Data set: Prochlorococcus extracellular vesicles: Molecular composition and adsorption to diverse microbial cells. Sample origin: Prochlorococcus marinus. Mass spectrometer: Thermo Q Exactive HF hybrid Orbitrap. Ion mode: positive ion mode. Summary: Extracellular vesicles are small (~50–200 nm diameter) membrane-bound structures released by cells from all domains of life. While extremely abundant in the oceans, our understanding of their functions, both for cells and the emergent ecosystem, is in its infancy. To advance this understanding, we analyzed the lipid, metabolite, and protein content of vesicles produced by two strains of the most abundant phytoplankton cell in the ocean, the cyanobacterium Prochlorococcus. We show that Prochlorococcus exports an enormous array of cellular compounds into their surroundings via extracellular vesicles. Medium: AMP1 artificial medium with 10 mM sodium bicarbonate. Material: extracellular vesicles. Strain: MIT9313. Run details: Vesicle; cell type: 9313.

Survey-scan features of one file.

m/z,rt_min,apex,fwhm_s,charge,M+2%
813.731,23.59,1.5e5,6,-,-
532.833,23.60,4.9e5,6,-,-
750.804,23.60,2.7e5,7,-,-
355.899,23.60,2.7e5,10,-,-
814.777,23.60,2.5e5,14,-,-
633.348,23.60,1.2e5,8,-,-
187.945,23.60,1.1e5,14,-,-
772.286,23.62,3.2e5,17,-,-
579.865,23.62,2.5e5,6,-,-
765.241,23.62,1.4e5,15,-,-
606.294,23.63,2.6e5,12,-,-
878.250,23.63,2.5e5,7,-,-
832.814,23.65,5.2e5,13,-,-
759.823,23.65,5.2e5,21,-,-
806.729,23.65,4.9e5,50,-,-
790.822,23.65,4.3e5,6,-,-
849.222,23.65,4.1e5,11,-,-
659.277,23.65,3.4e5,13,-,-
781.803,23.65,3.4e5,17,-,-
598.815,23.65,3.0e5,16,-,-
847.249,23.65,2.7e5,26,-,-
682.798,23.65,2.5e5,7,-,-
851.772,23.65,2.4e5,14,-,-
647.783,23.66,4.7e5,5,-,-
887.267,23.66,4.0e5,4,-,-
792.295,23.66,3.7e5,24,-,-
590.856,23.66,3.4e5,12,-,-
136.087,23.66,3.2e5,15,-,-
712.788,23.66,3.0e5,13,-,-
572.807,23.66,2.9e5,4,-,-
360.896,23.66,2.8e5,4,-,-
722.781,23.66,2.6e5,6,-,-
783.277,23.66,2.6e5,8,-,-
798.790,23.66,1.5e5,13,-,-
697.823,23.66,1.5e5,13,-,-
668.294,23.66,1.5e5,7,-,-
100.051,23.66,1.3e5,18,-,-
660.817,23.66,1.3e5,28,-,-
688.303,23.66,1.2e5,7,-,-
510.852,23.68,5.0e5,5,-,-
576.834,23.68,2.9e5,25,-,-
190.954,23.68,2.7e5,29,-,-
356.900,23.68,2.7e5,7,-,-
355.929,23.69,4.6e5,15,-,-
382.890,23.69,3.9e5,63,-,-
803.286,23.69,3.8e5,7,-,-
129.031,23.69,3.1e5,16,-,-
356.913,23.69,2.7e5,23,-,-
189.025,23.69,1.5e5,15,-,-
730.294,23.69,1.4e5,13,-,-
188.941,23.69,1.2e5,9,-,-
213.939,23.71,2.7e5,23,-,-
840.732,23.71,2.4e5,4,-,-
774.258,23.71,1.3e5,13,-,-
834.286,23.72,4.5e5,8,-,-
224.009,23.72,3.2e5,28,-,-
836.258,23.72,3.1e5,4,-,-
849.723,23.72,2.5e5,5,-,-
122.547,23.72,2.2e5,15,-,-
822.699,23.72,2.2e5,9,-,-
664.349,23.72,1.3e5,15,-,-
761.795,23.74,5.1e5,21,-,-
827.240,23.74,4.5e5,8,2,-
678.851,23.74,2.6e5,15,-,-
719.304,23.74,2.6e5,13,-,-
816.749,23.74,2.0e5,6,-,-
812.805,23.75,5.2e5,7,-,-
594.833,23.75,4.5e5,58,-,-
129.332,23.75,4.3e5,8,-,-
699.294,23.75,3.3e5,6,-,-
763.267,23.75,3.2e5,5,-,-
102.034,23.75,2.6e5,6,-,-
825.268,23.75,2.5e5,23,-,-
833.740,23.75,1.3e5,9,-,-
142.117,23.75,1.2e5,5,-,-
129.003,23.75,1.2e5,9,-,-
583.811,23.77,5.2e5,12,-,-
128.576,23.77,4.7e5,8,-,-
896.786,23.77,4.1e5,15,-,-
876.776,23.77,3.1e5,8,-,-
792.796,23.77,2.8e5,17,-,-
794.268,23.77,2.4e5,14,-,-
360.923,23.78,4.9e5,38,-,-
838.230,23.78,4.5e5,6,-,-
337.944,23.78,2.4e5,30,-,-
128.878,23.78,1.8e5,5,-,-
106.040,23.78,1.4e5,9,-,-
444.905,23.80,4.2e5,16,-,-
292.921,23.80,3.3e5,4,-,-
332.893,23.80,1.6e5,5,-,-
858.240,23.80,1.5e5,18,-,-
575.293,23.81,4.8e5,67,-,-
750.304,23.81,2.8e5,11,-,-
579.865,23.81,2.4e5,13,-,-
466.843,23.81,1.4e5,8,-,-
128.904,23.81,1.2e5,20,-,-
214.939,23.81,1.2e5,12,-,-
561.829,23.83,2.8e5,9,-,-
834.787,23.83,2.8e5,16,-,-
528.851,23.83,2.4e5,10,-,-
805.259,23.83,1.5e5,6,-,-
462.878,23.83,1.4e5,4,-,-
350.879,23.83,1.3e5,6,-,-
710.284,23.84,2.4e5,12,-,-
836.257,23.84,2.2e5,5,-,-
762.799,23.84,1.6e5,21,-,-
762.834,23.84,1.3e5,6,-,-
787.799,23.86,2.3e5,5,-,-
127.087,23.86,1.4e5,8,-,-
743.759,23.87,5.3e5,13,-,-
209.942,23.87,4.2e5,66,-,-
554.851,23.87,2.8e5,49,-,-
871.781,23.87,2.8e5,6,-,-
356.899,23.87,2.7e5,6,-,-
228.934,23.87,1.2e5,5,-,-
638.797,23.89,4.7e5,48,-,-
82.027,23.89,4.3e5,27,-,-
686.331,23.89,3.9e5,11,-,-
616.815,23.89,3.9e5,32,-,-
706.340,23.89,3.7e5,15,-,-
572.805,23.89,3.4e5,4,-,-
492.852,23.89,3.3e5,24,-,-
706.840,23.90,1.5e5,6,-,-
210.943,23.93,4.0e5,10,-,-
825.707,23.93,3.0e5,6,-,-
626.291,23.93,2.7e5,12,-,-
638.834,23.95,3.1e5,4,-,-
772.726,23.95,2.6e5,10,-,-
899.732,23.95,2.5e5,6,-,-
532.870,23.96,5.0e5,21,-,-
594.870,23.96,3.8e5,19,-,-
715.799,23.99,4.4e5,16,-,-
812.744,23.99,3.8e5,19,-,-
640.835,23.99,3.2e5,6,-,-
666.762,24.00,3.8e5,15,-,-
129.003,24.00,2.7e5,8,-,-
757.790,24.02,4.8e5,15,-,-
843.747,24.02,4.6e5,16,-,-
865.726,24.02,3.5e5,13,-,-
739.745,24.02,3.4e5,13,-,-
831.283,24.03,2.8e5,7,-,-
277.098,24.03,2.7e5,11,-,-
693.817,24.05,5.3e5,14,-,-
863.754,24.05,5.2e5,18,-,-
90.977,24.05,4.9e5,47,-,-
673.808,24.05,4.1e5,11,-,-
139.018,24.05,1.8e5,15,-,-
809.300,24.06,5.3e5,8,-,-
317.916,24.06,4.4e5,15,-,-
510.888,24.08,4.7e5,13,-,-
897.757,24.08,3.7e5,6,-,-
820.291,24.08,3.5e5,18,-,-
803.726,24.09,5.0e5,12,-,-
717.773,24.09,4.6e5,15,-,-
862.282,24.09,4.1e5,9,-,-
761.734,24.09,4.0e5,12,-,-
737.781,24.09,3.9e5,15,-,-
893.282,24.09,3.4e5,14,2,-
767.309,24.09,3.2e5,8,-,-
885.738,24.09,3.1e5,15,-,-
613.780,24.09,2.8e5,13,-,-
851.731,24.09,2.8e5,6,-,-
759.763,24.11,5.1e5,7,-,-
196.941,24.11,4.5e5,17,-,-
610.775,24.11,4.4e5,23,-,-
224.006,24.11,3.7e5,62,-,-
470.870,24.11,3.5e5,29,-,-
864.694,24.12,5.2e5,17,-,-
807.768,24.12,3.9e5,7,-,-
712.791,24.12,3.4e5,6,-,-
316.921,24.12,3.2e5,14,-,-
756.756,24.12,2.7e5,10,-,-
422.885,24.12,2.4e5,7,-,-
779.771,24.14,4.7e5,13,-,-
801.754,24.14,4.6e5,16,-,-
640.834,24.14,4.0e5,5,-,-
860.698,24.15,4.4e5,11,-,-
728.762,24.15,3.5e5,14,-,-
651.825,24.15,3.3e5,6,-,-
671.835,24.17,3.7e5,11,-,-
622.798,24.17,2.7e5,9,-,-
610.804,24.18,4.8e5,5,-,-
838.717,24.18,4.8e5,13,-,-
805.796,24.18,4.8e5,8,-,-
716.737,24.18,4.6e5,14,-,-
727.731,24.18,3.5e5,10,-,-
886.682,24.18,3.3e5,11,-,-
880.757,24.18,3.0e5,7,-,-
782.715,24.18,2.6e5,13,-,-
876.721,24.20,4.8e5,6,-,-
790.764,24.20,4.1e5,15,-,-
442.837,24.20,4.0e5,4,-,-
586.757,24.21,5.2e5,5,-,-
768.698,24.21,5.1e5,5,-,-
270.900,24.21,4.2e5,9,-,-
894.756,24.21,4.1e5,14,-,-
498.795,24.21,3.2e5,8,-,-
840.742,24.21,3.1e5,4,-,-
310.913,24.21,2.4e5,23,-,-
874.745,24.23,5.0e5,16,-,-
